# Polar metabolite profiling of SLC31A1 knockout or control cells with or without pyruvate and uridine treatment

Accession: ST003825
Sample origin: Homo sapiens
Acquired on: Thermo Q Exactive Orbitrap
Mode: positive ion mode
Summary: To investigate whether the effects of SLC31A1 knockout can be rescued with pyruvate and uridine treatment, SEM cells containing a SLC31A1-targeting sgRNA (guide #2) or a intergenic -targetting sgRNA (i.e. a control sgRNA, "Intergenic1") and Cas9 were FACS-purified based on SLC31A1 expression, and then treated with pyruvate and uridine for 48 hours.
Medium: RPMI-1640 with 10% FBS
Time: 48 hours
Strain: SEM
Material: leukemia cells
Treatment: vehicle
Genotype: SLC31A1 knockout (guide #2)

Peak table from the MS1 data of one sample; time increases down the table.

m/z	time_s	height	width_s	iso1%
530.171	562	8.9e4	12	-
80.049	562	8.8e4	27	-
100.087	562	8.7e4	30	-
512.123	562	8.5e4	10	-
441.133	562	7.6e4	12	-
135.060	562	7.0e4	9	-
130.064	562	6.8e4	7	-
245.113	562	6.7e4	12	-
295.112	563	2.9e5	47	-
153.071	563	2.3e5	10	-
146.165	563	1.3e5	82	-
476.113	563	1.2e5	6	-
163.079	563	1.2e5	15	-
89.055	563	1.1e5	10	-
144.138	563	1.1e5	543	-
556.147	563	9.6e4	13	-
107.065	563	9.3e4	12	-
420.317	563	9.0e4	22	-
351.042	563	8.7e4	9	-
161.165	563	7.9e4	9	-
602.155	563	7.6e4	13	-
470.149	563	7.2e4	10	-
250.988	563	6.1e4	15	-
242.077	563	5.7e4	6	-
75.031	563	5.6e4	9	-
130.089	565	2.4e5	13	-
475.047	565	1.7e5	13	-
238.045	565	1.6e5	7	-
177.090	565	1.1e5	10	-
96.044	565	1.1e5	49	-
266.134	565	9.2e4	19	-
198.053	565	7.5e4	6	-
129.139	565	5.3e4	10	-
253.104	566	9.2e4	33	-
130.059	566	7.8e4	12	-
526.139	566	6.5e4	22	-
114.091	568	3.0e5	39	-
86.096	568	2.0e5	6	-
172.133	568	1.1e5	28	-
531.136	568	1.1e5	9	-
